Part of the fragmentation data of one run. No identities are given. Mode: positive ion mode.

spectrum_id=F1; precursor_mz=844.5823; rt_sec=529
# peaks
844.5817 : 1.000
841.2324 : 0.198
841.6616 : 0.113
842.6005 : 0.113
841.9186 : 0.084
822.5656 : 0.077
365.1341 : 0.074
822.9102 : 0.073
841.5720 : 0.071
840.9146 : 0.069
216.9192 : 0.065
226.9523 : 0.062
842.6719 : 0.051
842.2630 : 0.049
842.0992 : 0.047
823.2458 : 0.047
822.2220 : 0.045
756.4777 : 0.043
282.2733 : 0.041
362.9250 : 0.039
807.9943 : 0.035
158.9596 : 0.035

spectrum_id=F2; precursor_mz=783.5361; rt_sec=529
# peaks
783.5247 : 1.000
762.5093 : 0.717
87.0437 : 0.565
763.0179 : 0.545
226.9536 : 0.525
763.5126 : 0.465
779.5052 : 0.369
378.8162 : 0.344
764.5081 : 0.338
184.8882 : 0.318
781.4775 : 0.318
780.9050 : 0.308
252.8832 : 0.252
120.9861 : 0.217
764.0280 : 0.212
241.1045 : 0.207
456.8418 : 0.202
781.8350 : 0.202
258.1640 : 0.192
352.8003 : 0.192
207.1079 : 0.177
218.9153 : 0.177

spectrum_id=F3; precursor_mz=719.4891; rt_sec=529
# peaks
719.4885 : 1.000
226.9504 : 0.218
717.0158 : 0.183
716.1752 : 0.121
87.0441 : 0.090
582.7929 : 0.088
650.7657 : 0.084
707.6467 : 0.084
216.9227 : 0.078
346.7873 : 0.074
436.7286 : 0.072
425.0817 : 0.070
706.7201 : 0.070
447.9006 : 0.068
448.8287 : 0.068
472.7483 : 0.066
572.9691 : 0.066
675.9731 : 0.066
320.8639 : 0.064
650.7208 : 0.064
107.9684 : 0.062
158.9617 : 0.062

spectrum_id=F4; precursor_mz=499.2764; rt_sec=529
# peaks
226.9526 : 1.000
158.9654 : 0.523
184.8875 : 0.437
90.9757 : 0.354
87.0426 : 0.202
252.8713 : 0.182
497.3817 : 0.162
496.3403 : 0.149
320.8582 : 0.146
362.9107 : 0.146
101.0714 : 0.142
284.8000 : 0.122
496.8255 : 0.113
131.0690 : 0.106
130.9671 : 0.083
321.3560 : 0.083
321.8725 : 0.083
298.9692 : 0.079
318.8767 : 0.079
166.0544 : 0.076
404.7415 : 0.076
379.1329 : 0.073

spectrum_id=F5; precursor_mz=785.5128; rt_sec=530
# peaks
785.5154 : 1.000
783.0402 : 0.098
783.5399 : 0.092
762.5206 : 0.040
763.5258 : 0.033
763.0144 : 0.031
87.0430 : 0.029
226.9559 : 0.019
203.1240 : 0.018
216.9216 : 0.017
764.1815 : 0.015
763.8391 : 0.015
783.9273 : 0.015
313.1938 : 0.012
783.4481 : 0.011
319.2141 : 0.010
429.3023 : 0.010
710.9811 : 0.010
145.0845 : 0.010
175.1320 : 0.009
782.8860 : 0.009
782.1550 : 0.009

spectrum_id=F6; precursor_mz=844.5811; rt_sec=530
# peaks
844.5842 : 1.000
841.5793 : 0.138
842.6056 : 0.101
842.2557 : 0.085
226.9516 : 0.073
822.5662 : 0.072
842.1091 : 0.062
841.6674 : 0.061
841.9029 : 0.051
822.8965 : 0.050
822.2351 : 0.043
821.0684 : 0.038
841.2281 : 0.035
365.1268 : 0.030
840.9039 : 0.028
842.6677 : 0.028
603.4156 : 0.024
808.0313 : 0.021
807.9851 : 0.021
840.5815 : 0.020
429.2813 : 0.020
282.2733 : 0.019

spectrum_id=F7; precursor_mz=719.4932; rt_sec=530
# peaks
719.4938 : 1.000
717.5216 : 0.073
717.0198 : 0.052
320.8581 : 0.043
575.5072 : 0.040
226.9519 : 0.037
175.9547 : 0.035
99.0787 : 0.034
352.7921 : 0.034
610.4063 : 0.033
708.5031 : 0.031
184.8891 : 0.030
400.1621 : 0.030
688.9438 : 0.027
313.1984 : 0.027
532.3405 : 0.027
488.3311 : 0.025
606.7304 : 0.025
656.3897 : 0.025
185.1141 : 0.024
258.1664 : 0.024
283.1671 : 0.024

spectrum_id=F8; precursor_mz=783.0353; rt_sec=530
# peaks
783.0337 : 1.000
763.0178 : 0.596
762.5173 : 0.505
87.0431 : 0.273
763.5294 : 0.260
226.9497 : 0.245
780.5739 : 0.174
515.3173 : 0.151
473.7985 : 0.141
707.4498 : 0.139
704.9766 : 0.119
371.2371 : 0.116
704.7087 : 0.116
357.1865 : 0.114
378.8245 : 0.114
733.4949 : 0.114
733.9784 : 0.111
763.4467 : 0.111
779.1985 : 0.111
779.5114 : 0.111
780.2376 : 0.111
342.7648 : 0.109

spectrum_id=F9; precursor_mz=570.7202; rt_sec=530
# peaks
570.7194 : 1.000
184.8904 : 0.102
298.9755 : 0.079
200.9460 : 0.074
157.1011 : 0.071
252.8778 : 0.067
283.2658 : 0.063
548.0242 : 0.063
158.9623 : 0.058
568.5688 : 0.058
227.9585 : 0.053
226.9489 : 0.051
539.6277 : 0.051
176.9891 : 0.049
400.7252 : 0.049
185.2401 : 0.044
268.9413 : 0.042
430.1901 : 0.042
430.2821 : 0.042
552.0569 : 0.042
89.0515 : 0.041
219.1089 : 0.041

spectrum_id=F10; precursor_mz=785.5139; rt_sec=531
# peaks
785.5167 : 1.000
783.5385 : 0.133
783.0365 : 0.125
763.0090 : 0.057
762.5084 : 0.051
763.5154 : 0.041
87.0435 : 0.032
763.8450 : 0.015
733.9971 : 0.014
733.4861 : 0.013
764.5310 : 0.012
229.1342 : 0.012
417.2411 : 0.011
782.6593 : 0.011
782.9445 : 0.010
287.6847 : 0.009
783.1751 : 0.009
203.1261 : 0.009
200.1249 : 0.008
336.9376 : 0.008
772.7164 : 0.007
457.2668 : 0.007

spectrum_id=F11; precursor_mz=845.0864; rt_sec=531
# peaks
845.0848 : 1.000
842.6008 : 0.094
843.5622 : 0.091
842.1069 : 0.087
841.5811 : 0.053
841.2327 : 0.047
841.8906 : 0.042
684.6511 : 0.040
842.2479 : 0.039
841.6688 : 0.032
840.9171 : 0.031
842.5264 : 0.029
117.0906 : 0.028
843.0966 : 0.027
822.9211 : 0.022
822.2474 : 0.019
282.2771 : 0.019
226.9501 : 0.018
842.6907 : 0.015
87.0173 : 0.015
841.1027 : 0.014
583.8978 : 0.014

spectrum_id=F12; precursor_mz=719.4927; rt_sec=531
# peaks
719.4915 : 1.000
717.5103 : 0.060
157.1218 : 0.050
99.0795 : 0.038
115.0726 : 0.036
717.0164 : 0.034
365.1277 : 0.033
448.7134 : 0.029
158.9656 : 0.026
184.8905 : 0.026
239.9691 : 0.026
379.9115 : 0.025
698.9741 : 0.025
252.8779 : 0.024
634.0820 : 0.023
423.2861 : 0.022
580.8055 : 0.022
322.7015 : 0.021
263.8977 : 0.021
219.0585 : 0.019
371.2574 : 0.018
512.6882 : 0.018

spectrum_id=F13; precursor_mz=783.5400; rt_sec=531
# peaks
762.5078 : 1.000
783.5390 : 0.964
763.0095 : 0.929
87.0443 : 0.593
763.5186 : 0.387
739.4987 : 0.224
780.5557 : 0.184
226.9484 : 0.182
252.8762 : 0.164
341.1916 : 0.151
733.4850 : 0.140
764.0216 : 0.135
200.1179 : 0.113
583.8652 : 0.113
287.2140 : 0.109
647.3979 : 0.109
184.8876 : 0.104
352.8026 : 0.104
447.8999 : 0.102
591.3890 : 0.098
358.1922 : 0.091
315.2027 : 0.089

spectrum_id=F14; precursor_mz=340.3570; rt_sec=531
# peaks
340.3543 : 1.000
338.1041 : 0.176
203.0706 : 0.048
154.1268 : 0.045
214.2055 : 0.041
122.0690 : 0.039
200.2035 : 0.038
322.3529 : 0.035
271.9498 : 0.034
97.1069 : 0.032
144.1342 : 0.028
202.9925 : 0.027
115.0942 : 0.025
216.9272 : 0.025
256.2680 : 0.022

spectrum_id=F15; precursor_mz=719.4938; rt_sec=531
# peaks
719.4937 : 1.000
717.5266 : 0.062
717.0227 : 0.059
226.9470 : 0.040
717.4820 : 0.037
200.9572 : 0.027
157.1256 : 0.026
175.1350 : 0.024
379.9141 : 0.022
184.8878 : 0.022
380.8319 : 0.022
554.3774 : 0.019
81.0289 : 0.018
545.3624 : 0.018
695.0599 : 0.018
696.6915 : 0.018
235.1575 : 0.017
531.6870 : 0.017
620.8949 : 0.017
582.6255 : 0.017
229.1373 : 0.016
342.7562 : 0.016

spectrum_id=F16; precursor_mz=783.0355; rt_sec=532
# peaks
762.5116 : 1.000
783.0338 : 0.828
763.0151 : 0.482
87.0443 : 0.338
733.4865 : 0.250
763.5226 : 0.243
739.5067 : 0.193
734.0018 : 0.176
779.5235 : 0.169
200.1264 : 0.160
704.9660 : 0.148
226.9548 : 0.124
780.5610 : 0.124
780.5135 : 0.109
683.4940 : 0.108
765.4966 : 0.108
764.1853 : 0.106
241.1067 : 0.098
771.9077 : 0.098
88.0464 : 0.096
430.9139 : 0.096
515.8879 : 0.096

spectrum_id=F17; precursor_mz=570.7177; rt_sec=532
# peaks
570.7202 : 1.000
184.8879 : 0.043
294.0378 : 0.037
226.9500 : 0.032
336.9261 : 0.031
283.2632 : 0.028
561.8704 : 0.028
81.0367 : 0.026
313.2508 : 0.026
493.2090 : 0.025
555.2625 : 0.025
239.9840 : 0.024
296.9460 : 0.024
527.3417 : 0.024
390.8861 : 0.023
292.1629 : 0.022
298.9592 : 0.022
187.1217 : 0.021
567.8800 : 0.021
313.1897 : 0.020
226.9236 : 0.019
262.9072 : 0.019

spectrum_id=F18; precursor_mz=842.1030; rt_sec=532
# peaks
822.5663 : 1.000
842.1104 : 0.970
822.2363 : 0.667
226.9519 : 0.571
158.9634 : 0.550
175.1319 : 0.379
702.8500 : 0.369
839.5767 : 0.369
87.0441 : 0.328
840.5154 : 0.288
684.6541 : 0.268
362.9232 : 0.247
117.0903 : 0.232
566.8853 : 0.222
666.6846 : 0.217
200.9488 : 0.212
291.2265 : 0.212
447.2936 : 0.207
823.2288 : 0.207
430.9139 : 0.192
215.1447 : 0.182
821.5790 : 0.177

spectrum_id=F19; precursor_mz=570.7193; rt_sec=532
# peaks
570.7183 : 1.000
337.1043 : 0.047
117.0862 : 0.038
283.2716 : 0.032
568.3576 : 0.031
567.6045 : 0.028
186.0917 : 0.027
235.1010 : 0.026
270.1969 : 0.026
157.0941 : 0.025
527.3774 : 0.025
184.8912 : 0.024
567.5741 : 0.024
216.9331 : 0.024
226.9551 : 0.023
228.9294 : 0.023
247.8144 : 0.022
566.7449 : 0.022
361.0984 : 0.022
531.6541 : 0.022
480.7991 : 0.021
297.1997 : 0.020

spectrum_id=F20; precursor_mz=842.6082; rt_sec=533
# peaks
842.6043 : 1.000
226.9482 : 0.678
840.8978 : 0.335
822.9001 : 0.297
216.9202 : 0.232
840.6157 : 0.197
822.5844 : 0.159
566.8908 : 0.146
678.6077 : 0.139
336.9316 : 0.134
90.9764 : 0.131
117.0903 : 0.111
839.5733 : 0.111
371.2426 : 0.106
821.0536 : 0.106
302.9177 : 0.103
337.0968 : 0.103
366.1401 : 0.101
588.5488 : 0.101
788.3504 : 0.101
823.2342 : 0.098
581.5223 : 0.096

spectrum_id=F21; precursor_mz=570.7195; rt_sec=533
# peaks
570.7193 : 1.000
226.9530 : 0.052
184.8880 : 0.035
200.9560 : 0.025
429.2939 : 0.022
216.9292 : 0.021
284.2841 : 0.018
409.7612 : 0.016
568.3752 : 0.016
273.1820 : 0.015
302.2049 : 0.015
482.7590 : 0.015
135.0024 : 0.015
408.7367 : 0.015
284.8247 : 0.014
457.3802 : 0.014
565.2014 : 0.014
568.5670 : 0.014
117.0857 : 0.014
431.9089 : 0.013
561.5701 : 0.013

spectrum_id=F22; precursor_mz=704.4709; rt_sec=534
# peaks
704.4705 : 1.000
226.9494 : 0.154
430.9146 : 0.107
206.1430 : 0.084
702.5012 : 0.061
87.0428 : 0.060
158.9605 : 0.058
701.9944 : 0.057
337.1043 : 0.055
362.9249 : 0.054
669.4418 : 0.047
572.7385 : 0.045
99.0888 : 0.044
235.1681 : 0.043
702.4659 : 0.043
267.8134 : 0.042
681.4655 : 0.040
264.1754 : 0.038
175.1094 : 0.037
211.1030 : 0.037
117.0915 : 0.035
200.9590 : 0.035

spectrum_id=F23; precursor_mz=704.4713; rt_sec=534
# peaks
704.4732 : 1.000
226.9521 : 0.126
184.0743 : 0.066
430.9157 : 0.066
701.9891 : 0.047
365.1439 : 0.040
681.4612 : 0.037
661.4726 : 0.032
702.5110 : 0.032
157.1191 : 0.030
206.1413 : 0.027
681.9880 : 0.026
265.9626 : 0.026
362.9271 : 0.025
177.1201 : 0.025
200.9504 : 0.025
563.5133 : 0.022
90.9770 : 0.022
532.8466 : 0.022
669.9345 : 0.020
498.9025 : 0.020
601.3837 : 0.019

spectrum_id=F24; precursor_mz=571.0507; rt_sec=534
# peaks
571.0509 : 1.000
117.0882 : 0.067
186.1238 : 0.057
507.4434 : 0.054
184.8874 : 0.052
427.2693 : 0.051
568.4974 : 0.051
552.6716 : 0.049
336.9335 : 0.045
196.0716 : 0.042
267.1776 : 0.042
263.1498 : 0.038
314.3351 : 0.038
302.2038 : 0.037
368.8747 : 0.037
368.7946 : 0.036
363.9043 : 0.034
404.9238 : 0.034
503.3555 : 0.034
87.0450 : 0.033
248.1573 : 0.032
226.9508 : 0.031

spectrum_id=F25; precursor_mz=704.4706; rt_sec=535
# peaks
704.4699 : 1.000
226.9514 : 0.150
681.9634 : 0.115
701.9898 : 0.092
702.4937 : 0.076
184.0738 : 0.072
430.9050 : 0.042
158.9576 : 0.041
681.4699 : 0.037
265.9616 : 0.031
702.8611 : 0.031
669.4356 : 0.028
683.9451 : 0.027
206.1416 : 0.025
99.0790 : 0.024
227.9685 : 0.024
362.9236 : 0.024
597.2605 : 0.024
688.2275 : 0.023
101.0957 : 0.023
423.3642 : 0.023
700.7804 : 0.023

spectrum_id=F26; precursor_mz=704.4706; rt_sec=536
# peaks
704.4707 : 1.000
226.9523 : 0.112
701.9958 : 0.101
702.4963 : 0.095
430.9165 : 0.048
681.4584 : 0.038
682.4381 : 0.035
184.8905 : 0.033
184.0702 : 0.031
566.8868 : 0.028
158.9617 : 0.027
586.0672 : 0.026
701.2440 : 0.024
294.9358 : 0.024
632.9163 : 0.023
90.9742 : 0.021
117.0865 : 0.020
177.1150 : 0.019
365.1086 : 0.019
686.1073 : 0.019
206.1374 : 0.018
101.0963 : 0.017

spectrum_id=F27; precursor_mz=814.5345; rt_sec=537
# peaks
814.5351 : 1.000
792.0316 : 0.076
678.5970 : 0.075
812.0671 : 0.074
679.5994 : 0.072
226.9512 : 0.068
352.7980 : 0.051
87.0451 : 0.050
184.8857 : 0.046
791.5236 : 0.046
793.0200 : 0.042
796.5594 : 0.041
145.0825 : 0.034
811.6931 : 0.034
762.5358 : 0.033
252.8789 : 0.032
812.5569 : 0.031
122.9439 : 0.030
496.8314 : 0.030
547.3537 : 0.030
364.9268 : 0.030
496.2958 : 0.029

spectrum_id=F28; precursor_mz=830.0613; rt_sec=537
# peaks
828.5517 : 1.000
830.0690 : 0.710
827.9077 : 0.296
806.0478 : 0.259
175.1363 : 0.248
226.9493 : 0.248
158.9633 : 0.238
496.8288 : 0.214
87.0440 : 0.210
184.8869 : 0.186
587.5498 : 0.186
244.1627 : 0.165
233.1729 : 0.162
692.8034 : 0.162
117.0907 : 0.159
737.4692 : 0.152
807.0477 : 0.145
827.5273 : 0.138
337.1089 : 0.134
505.3472 : 0.134
681.6131 : 0.131
284.8114 : 0.128

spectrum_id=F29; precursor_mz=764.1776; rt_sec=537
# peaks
764.1782 : 1.000
226.9494 : 0.325
101.0722 : 0.179
362.9228 : 0.165
761.8585 : 0.129
744.4998 : 0.122
158.9651 : 0.117
762.5374 : 0.112
81.0323 : 0.093
727.9512 : 0.091
744.8629 : 0.089
624.8442 : 0.084
557.8876 : 0.079
556.8597 : 0.077
761.5909 : 0.077
87.0436 : 0.074
624.7538 : 0.072
732.2897 : 0.069
438.2867 : 0.067
295.8724 : 0.065
313.1265 : 0.064
352.8017 : 0.064

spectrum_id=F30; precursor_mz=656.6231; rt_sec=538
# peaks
656.6161 : 1.000
282.2808 : 0.509
638.6085 : 0.453
226.9491 : 0.421
654.4266 : 0.303
338.1095 : 0.297
620.5984 : 0.291
264.2684 : 0.279
158.9615 : 0.273
300.2928 : 0.271
654.9327 : 0.265
184.8866 : 0.232
653.7780 : 0.194
639.6104 : 0.188
654.4717 : 0.179
216.9230 : 0.177
252.2694 : 0.147
653.4417 : 0.144
654.1139 : 0.141
588.5480 : 0.126
283.2739 : 0.115
587.5521 : 0.112

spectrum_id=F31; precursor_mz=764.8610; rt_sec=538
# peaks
764.8648 : 1.000
226.9466 : 0.296
727.9747 : 0.287
762.8705 : 0.202
101.0720 : 0.178
295.8607 : 0.178
762.5005 : 0.166
158.9619 : 0.163
762.1908 : 0.154
761.8337 : 0.148
744.8553 : 0.139
430.9117 : 0.127
184.2327 : 0.124
761.5095 : 0.115
243.0876 : 0.109
319.1856 : 0.109
761.2560 : 0.109
626.9450 : 0.103
115.0762 : 0.100
613.9339 : 0.097
738.5057 : 0.097
302.8195 : 0.094

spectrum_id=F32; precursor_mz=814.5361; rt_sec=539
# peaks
814.5365 : 1.000
812.5635 : 0.116
812.0588 : 0.097
791.5278 : 0.040
87.0426 : 0.039
792.0363 : 0.035
678.6011 : 0.034
226.9506 : 0.030
792.5365 : 0.028
679.6006 : 0.016
785.5095 : 0.014
810.5865 : 0.014
763.0176 : 0.012
158.9696 : 0.011
533.3384 : 0.011
762.5073 : 0.010
337.1045 : 0.010
150.1318 : 0.009
204.1247 : 0.009
287.1829 : 0.009
371.2308 : 0.009
810.7944 : 0.009

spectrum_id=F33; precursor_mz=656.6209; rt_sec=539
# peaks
656.6258 : 1.000
638.6118 : 0.517
653.7761 : 0.463
282.2787 : 0.406
654.4374 : 0.343
653.4399 : 0.323
587.5550 : 0.297
639.6090 : 0.297
654.1096 : 0.257
226.9523 : 0.220
264.2657 : 0.211
216.9202 : 0.189
620.5880 : 0.160
184.8904 : 0.154
654.9360 : 0.149
653.5656 : 0.123
252.8754 : 0.114
300.2896 : 0.111
350.8948 : 0.111
356.3482 : 0.111
612.4154 : 0.111
352.8945 : 0.109

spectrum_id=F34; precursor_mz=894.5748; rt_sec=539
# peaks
894.5687 : 1.000
539.2395 : 0.696
814.5320 : 0.289
540.2496 : 0.247
226.9482 : 0.205
815.0380 : 0.166
892.6130 : 0.133
185.1315 : 0.113
815.5460 : 0.104
90.9794 : 0.101
587.5571 : 0.101
892.0897 : 0.099
177.1148 : 0.097
792.0390 : 0.090
464.9180 : 0.080
541.2583 : 0.079
320.8671 : 0.075
871.5779 : 0.075
891.5936 : 0.073
216.9297 : 0.069
555.2330 : 0.069
562.2148 : 0.069

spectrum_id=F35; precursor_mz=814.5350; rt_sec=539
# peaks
814.5364 : 1.000
812.0586 : 0.107
812.5602 : 0.099
792.0313 : 0.052
791.5323 : 0.052
678.6005 : 0.041
87.0434 : 0.032
792.5347 : 0.020
226.9449 : 0.014
679.6218 : 0.014
763.0204 : 0.012
233.1694 : 0.011
229.1401 : 0.010
763.5270 : 0.008
150.1299 : 0.008
200.9535 : 0.008
355.2454 : 0.007
487.3191 : 0.007
183.0597 : 0.007
554.8771 : 0.007
669.4538 : 0.007
785.5217 : 0.007

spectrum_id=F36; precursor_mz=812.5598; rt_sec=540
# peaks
791.5333 : 1.000
792.0399 : 0.935
812.5595 : 0.653
87.0423 : 0.608
792.5464 : 0.464
762.5143 : 0.287
678.6075 : 0.256
763.0087 : 0.232
117.0905 : 0.222
769.0220 : 0.218
793.0380 : 0.203
679.6010 : 0.199
497.8243 : 0.177
183.0672 : 0.170
764.5196 : 0.170
810.0712 : 0.163
226.9522 : 0.148
229.1434 : 0.141
515.3275 : 0.141
175.0341 : 0.117
809.5830 : 0.115
446.7224 : 0.110

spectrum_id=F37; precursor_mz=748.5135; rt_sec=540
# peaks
748.5114 : 1.000
678.6021 : 0.583
745.1683 : 0.215
744.8397 : 0.190
679.6231 : 0.146
745.5177 : 0.126
745.8574 : 0.095
680.6010 : 0.089
351.2374 : 0.082
189.1267 : 0.056
677.4562 : 0.056
511.4453 : 0.055
670.0038 : 0.055
744.6025 : 0.055
284.8385 : 0.052
705.4921 : 0.052
186.1267 : 0.051
396.3827 : 0.051
217.0811 : 0.049
264.1811 : 0.049
336.9286 : 0.049
700.5739 : 0.049

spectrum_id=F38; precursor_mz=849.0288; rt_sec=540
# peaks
845.0811 : 1.000
814.5398 : 0.804
845.5804 : 0.530
815.0327 : 0.519
815.5421 : 0.401
678.5989 : 0.272
846.0875 : 0.224
844.5795 : 0.196
846.5954 : 0.176
822.5550 : 0.092
226.9535 : 0.084
816.5417 : 0.078
807.9630 : 0.075
844.9479 : 0.066
845.4918 : 0.061
158.9633 : 0.059
87.0423 : 0.058
809.0010 : 0.055
822.9260 : 0.054
313.1720 : 0.053
388.2345 : 0.053
228.1308 : 0.051

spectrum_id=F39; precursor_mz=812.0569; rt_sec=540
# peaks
812.0577 : 1.000
791.5372 : 0.472
792.0308 : 0.328
792.5378 : 0.263
678.5923 : 0.259
87.0437 : 0.166
762.5170 : 0.149
150.1259 : 0.108
733.4930 : 0.099
769.0422 : 0.099
808.0256 : 0.084
203.1290 : 0.077
325.2248 : 0.073
764.2233 : 0.071
679.6048 : 0.070
198.0815 : 0.068
226.9458 : 0.068
809.6841 : 0.064
718.4847 : 0.062
763.5123 : 0.060
793.0284 : 0.057
267.1740 : 0.053

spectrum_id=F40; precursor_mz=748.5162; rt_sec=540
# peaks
748.5153 : 1.000
678.5969 : 0.268
745.1833 : 0.129
679.5939 : 0.111
744.8470 : 0.089
226.9505 : 0.079
745.8369 : 0.074
746.5433 : 0.073
746.0354 : 0.060
745.5060 : 0.058
340.2847 : 0.044
704.4669 : 0.042
745.1042 : 0.042
252.8719 : 0.041
259.1784 : 0.039
319.2269 : 0.039
746.5912 : 0.039
177.1175 : 0.037
746.8224 : 0.036
164.0115 : 0.035
308.9554 : 0.034
433.0862 : 0.033

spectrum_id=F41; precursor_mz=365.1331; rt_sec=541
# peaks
365.1350 : 1.000
226.9512 : 0.138
158.9644 : 0.098
363.2402 : 0.080
90.9773 : 0.059
363.1678 : 0.034
300.0157 : 0.025
184.8890 : 0.024
243.1033 : 0.022
363.2093 : 0.019
182.8949 : 0.019
228.9550 : 0.019
91.9769 : 0.017
159.9653 : 0.015
302.2175 : 0.014
163.0724 : 0.013
320.8142 : 0.013
129.9871 : 0.012
252.8800 : 0.012
107.9667 : 0.012
320.9669 : 0.011

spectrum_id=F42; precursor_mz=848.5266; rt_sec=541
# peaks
845.0841 : 1.000
844.5820 : 0.868
814.5355 : 0.711
845.5845 : 0.550
815.0366 : 0.518
815.5432 : 0.205
846.0826 : 0.186
678.5991 : 0.174
807.9975 : 0.130
184.8890 : 0.091
792.0397 : 0.090
822.5849 : 0.086
679.6037 : 0.080
791.5321 : 0.075
226.9498 : 0.072
823.2269 : 0.067
823.5624 : 0.067
805.5253 : 0.066
815.6014 : 0.060
216.9209 : 0.054
844.0455 : 0.054
587.5648 : 0.051

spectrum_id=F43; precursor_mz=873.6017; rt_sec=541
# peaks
871.5766 : 1.000
873.5989 : 0.716
593.2747 : 0.527
533.2541 : 0.222
594.2806 : 0.166
592.2695 : 0.156
534.2626 : 0.112
226.9499 : 0.064
460.2229 : 0.059
459.2180 : 0.057
461.2313 : 0.046
535.2598 : 0.043
871.1310 : 0.034
505.2276 : 0.031
595.2811 : 0.031
462.2401 : 0.026
430.9208 : 0.022

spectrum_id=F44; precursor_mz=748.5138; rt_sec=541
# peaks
748.5149 : 1.000
678.6051 : 0.282
745.1816 : 0.129
746.0373 : 0.117
745.5161 : 0.106
157.1204 : 0.089
679.6016 : 0.089
226.9603 : 0.066
216.9223 : 0.063
430.9138 : 0.059
680.6094 : 0.057
746.5264 : 0.040
745.5792 : 0.036
99.0785 : 0.034
701.4709 : 0.034
715.9695 : 0.032
195.8074 : 0.031
362.9333 : 0.031
524.8356 : 0.031
724.8304 : 0.031
727.5066 : 0.031
744.4844 : 0.031

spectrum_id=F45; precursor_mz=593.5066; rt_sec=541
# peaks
593.5116 : 1.000
590.3995 : 0.858
590.0664 : 0.743
590.7371 : 0.277
591.0744 : 0.118
591.4094 : 0.097
226.9507 : 0.091
590.5653 : 0.072
184.8896 : 0.051
90.9789 : 0.049
218.9209 : 0.048
252.8783 : 0.047
551.4119 : 0.044
320.8682 : 0.035
514.0005 : 0.034
576.3132 : 0.034
192.9428 : 0.033
590.2453 : 0.030
331.2228 : 0.028
424.7361 : 0.028
456.8344 : 0.028
347.7900 : 0.027

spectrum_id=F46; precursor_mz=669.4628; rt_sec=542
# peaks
669.4675 : 1.000
226.9497 : 0.735
666.2089 : 0.677
665.9554 : 0.454
666.7100 : 0.365
158.9668 : 0.267
667.1123 : 0.212
362.9305 : 0.209
90.9767 : 0.201
666.4721 : 0.201
430.9130 : 0.164
667.4775 : 0.164
666.9299 : 0.150
666.4376 : 0.139
667.5549 : 0.139
666.7834 : 0.128
285.1817 : 0.125
651.7101 : 0.125
117.0909 : 0.123
186.8897 : 0.114
416.8025 : 0.114
646.4355 : 0.109

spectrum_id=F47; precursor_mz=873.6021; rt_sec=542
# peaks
873.6006 : 1.000
871.5737 : 0.861
593.2750 : 0.436
533.2556 : 0.264
594.2786 : 0.173
592.2678 : 0.134
534.2557 : 0.103
871.1243 : 0.076
460.2210 : 0.067
226.9499 : 0.054
595.2835 : 0.044
461.2304 : 0.042
117.0921 : 0.032
459.2150 : 0.029
447.2148 : 0.028
294.9359 : 0.026
430.9070 : 0.026
505.2214 : 0.022
870.5828 : 0.019
566.8879 : 0.018

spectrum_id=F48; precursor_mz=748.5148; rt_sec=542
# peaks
748.5144 : 1.000
678.6021 : 0.172
679.6093 : 0.072
745.1765 : 0.070
745.8424 : 0.070
745.5079 : 0.063
226.9512 : 0.055
157.1198 : 0.045
746.0534 : 0.040
740.7311 : 0.031
746.5464 : 0.031
252.8729 : 0.028
284.8080 : 0.028
184.8876 : 0.026
203.1266 : 0.026
268.9503 : 0.024
174.0923 : 0.024
605.4886 : 0.022
200.9477 : 0.021
612.9721 : 0.020
712.9766 : 0.020
216.9207 : 0.020

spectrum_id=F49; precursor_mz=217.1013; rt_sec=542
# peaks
217.1031 : 1.000
80.9467 : 0.136
90.9761 : 0.109
177.1087 : 0.025

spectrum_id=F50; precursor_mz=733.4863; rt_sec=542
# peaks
733.4900 : 1.000
731.5212 : 0.316
226.9519 : 0.301
158.9653 : 0.270
731.0225 : 0.208
430.9103 : 0.151
710.9874 : 0.141
430.8832 : 0.131
184.8898 : 0.108
157.1211 : 0.103
698.9527 : 0.103
730.4941 : 0.100
710.4797 : 0.089
362.9210 : 0.079
689.4471 : 0.077
417.2658 : 0.067
729.5035 : 0.065
123.0356 : 0.064
730.5477 : 0.064
284.8134 : 0.062
331.2629 : 0.062
87.0441 : 0.058

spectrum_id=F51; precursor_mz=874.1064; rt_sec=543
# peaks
874.1055 : 1.000
871.5769 : 0.724
872.5815 : 0.600
593.2784 : 0.365
533.2523 : 0.192
594.2791 : 0.166
592.2694 : 0.095
871.1287 : 0.094
534.2578 : 0.094
460.2225 : 0.055
872.1334 : 0.049
226.9482 : 0.048
459.2195 : 0.048
595.2852 : 0.034
461.2239 : 0.030
447.2115 : 0.028
462.2298 : 0.026
117.0897 : 0.020
233.1751 : 0.019
158.9669 : 0.019
870.6232 : 0.017
362.9290 : 0.017

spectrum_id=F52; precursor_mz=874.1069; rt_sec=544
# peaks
874.1064 : 1.000
871.5756 : 0.719
872.5777 : 0.486
593.2753 : 0.348
533.2571 : 0.239
594.2824 : 0.151
592.2693 : 0.098
534.2575 : 0.080
459.2209 : 0.058
871.1246 : 0.054
461.2341 : 0.045
595.2775 : 0.039
460.2255 : 0.032
872.1340 : 0.032
226.9491 : 0.030
535.2622 : 0.026
431.1840 : 0.022
362.9216 : 0.021
519.2446 : 0.020
434.2451 : 0.020
505.2268 : 0.018
566.8828 : 0.016

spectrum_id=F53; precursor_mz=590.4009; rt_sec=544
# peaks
590.4018 : 1.000
587.5500 : 0.989
588.5540 : 0.540
216.9215 : 0.066
226.9507 : 0.063
588.3882 : 0.045
283.2609 : 0.044
587.4268 : 0.041
587.4780 : 0.033
456.8481 : 0.029
588.9001 : 0.028
588.4316 : 0.026
117.0897 : 0.023
184.8863 : 0.023
588.6321 : 0.021
568.3837 : 0.020
583.3599 : 0.020

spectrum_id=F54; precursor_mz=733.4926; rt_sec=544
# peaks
733.4896 : 1.000
226.9519 : 0.194
731.0162 : 0.186
731.5137 : 0.175
710.4855 : 0.141
158.9644 : 0.109
430.9136 : 0.106
99.0789 : 0.057
710.9813 : 0.043
206.1352 : 0.043
362.9196 : 0.039
129.9906 : 0.038
711.4838 : 0.035
429.2886 : 0.031
157.1203 : 0.029
473.9296 : 0.029
729.4882 : 0.028
710.8331 : 0.027
90.9785 : 0.026
172.0775 : 0.026
365.1333 : 0.026
369.2177 : 0.026

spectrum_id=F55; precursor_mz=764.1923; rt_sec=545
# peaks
764.1910 : 1.000
226.9523 : 0.308
101.0714 : 0.230
158.9627 : 0.131
762.5082 : 0.129
761.8637 : 0.127
430.9119 : 0.116
733.4954 : 0.116
734.0087 : 0.111
488.7778 : 0.081
583.4136 : 0.076
362.9247 : 0.073
90.9762 : 0.071
745.1868 : 0.060
354.8019 : 0.059
329.1856 : 0.056
524.8332 : 0.056
714.8940 : 0.056
744.8396 : 0.055
757.5504 : 0.055
215.1491 : 0.052
267.1732 : 0.051

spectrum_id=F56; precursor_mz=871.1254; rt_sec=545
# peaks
593.2768 : 1.000
533.2549 : 0.568
594.2811 : 0.419
534.2593 : 0.265
592.2737 : 0.221
871.1254 : 0.149
459.2176 : 0.130
226.9532 : 0.100
460.2238 : 0.099
117.0912 : 0.095
461.2288 : 0.084
732.6505 : 0.077
535.2565 : 0.070
87.0429 : 0.061
595.2814 : 0.059
175.1296 : 0.051
533.2032 : 0.049
233.1765 : 0.047
505.2213 : 0.042
565.2783 : 0.041
506.2180 : 0.040
496.8344 : 0.039

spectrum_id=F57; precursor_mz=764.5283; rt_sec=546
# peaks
764.5276 : 1.000
762.5350 : 0.150
101.0687 : 0.101
762.1981 : 0.096
226.9485 : 0.089
158.9636 : 0.087
762.8650 : 0.085
761.8442 : 0.073
87.0410 : 0.071
430.9160 : 0.068
733.4927 : 0.065
738.8338 : 0.044
763.0072 : 0.044
362.9235 : 0.040
530.8608 : 0.038
487.3281 : 0.037
420.8877 : 0.035
727.4679 : 0.035
157.1209 : 0.031
363.9222 : 0.031
485.3186 : 0.030
734.0056 : 0.030

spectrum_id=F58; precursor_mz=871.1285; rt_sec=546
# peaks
593.2772 : 1.000
533.2551 : 0.598
592.2662 : 0.318
594.2769 : 0.314
534.2580 : 0.207
226.9522 : 0.139
595.2775 : 0.111
460.2252 : 0.105
459.2166 : 0.102
871.1268 : 0.100
786.0078 : 0.054
505.2245 : 0.051
331.2290 : 0.050
462.2404 : 0.046
506.2317 : 0.044
433.2415 : 0.044
461.2183 : 0.044
117.0908 : 0.041
835.5999 : 0.039
448.2186 : 0.037
535.2609 : 0.035
158.9646 : 0.033

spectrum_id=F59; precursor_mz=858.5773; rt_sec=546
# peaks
858.5698 : 1.000
226.9542 : 0.474
855.7066 : 0.250
175.1314 : 0.205
556.7498 : 0.169
556.8801 : 0.162
158.9607 : 0.143
841.8847 : 0.133
829.0416 : 0.127
841.5797 : 0.123
389.2523 : 0.114
836.1822 : 0.110
754.3139 : 0.107
856.9028 : 0.107
855.3620 : 0.104
509.1996 : 0.101
534.8707 : 0.101
116.0775 : 0.097
299.7322 : 0.097
692.6133 : 0.097
117.0856 : 0.094
304.9677 : 0.094

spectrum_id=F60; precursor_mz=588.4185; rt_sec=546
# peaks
184.8887 : 1.000
117.0899 : 0.546
215.1433 : 0.510
216.9231 : 0.321
182.8961 : 0.301
158.9655 : 0.286
283.2692 : 0.270
226.9489 : 0.260
267.1665 : 0.255
284.8174 : 0.255
243.2997 : 0.245
554.3650 : 0.235
175.1349 : 0.224
228.8159 : 0.194
292.1806 : 0.194
420.8789 : 0.184
586.0823 : 0.179
575.7241 : 0.174
584.9485 : 0.174
81.0706 : 0.168
192.9622 : 0.168
150.9323 : 0.163

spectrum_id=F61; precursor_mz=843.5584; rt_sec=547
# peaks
843.5583 : 1.000
841.5811 : 0.381
841.9157 : 0.333
841.6803 : 0.149
841.0853 : 0.102
840.8967 : 0.081
820.5564 : 0.077
821.0596 : 0.072
841.2322 : 0.065
87.0432 : 0.049
822.9178 : 0.040
791.5375 : 0.040
821.5691 : 0.037
840.6070 : 0.035
540.8945 : 0.032
822.2350 : 0.031
226.9495 : 0.030
815.0308 : 0.030
467.3042 : 0.028
842.0370 : 0.027
203.1298 : 0.026
840.2625 : 0.026

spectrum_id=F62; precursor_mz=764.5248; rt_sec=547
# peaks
764.5290 : 1.000
226.9512 : 0.199
762.8911 : 0.188
733.4915 : 0.186
762.5180 : 0.145
101.0718 : 0.127
362.9271 : 0.127
763.0045 : 0.103
762.2149 : 0.094
430.9103 : 0.089
294.9410 : 0.083
184.8875 : 0.081
158.9675 : 0.077
762.1624 : 0.077
756.6000 : 0.075
420.8761 : 0.062
761.8713 : 0.059
734.0008 : 0.057
87.0477 : 0.056
755.4792 : 0.053
368.2125 : 0.052
740.8198 : 0.052

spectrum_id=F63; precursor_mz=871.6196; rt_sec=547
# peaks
593.2749 : 1.000
533.2562 : 0.616
594.2816 : 0.317
592.2692 : 0.265
226.9464 : 0.190
534.2616 : 0.185
460.2244 : 0.127
505.2222 : 0.098
459.2121 : 0.089
461.2351 : 0.087
430.9176 : 0.066
446.2176 : 0.060
158.9649 : 0.060
520.2432 : 0.057
447.2202 : 0.055
519.2487 : 0.053
117.0908 : 0.049
535.2652 : 0.044
732.6547 : 0.044
595.2706 : 0.042
478.2575 : 0.041
273.1832 : 0.039

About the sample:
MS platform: maXis
This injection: run type: blank
Data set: Danone fermentation study
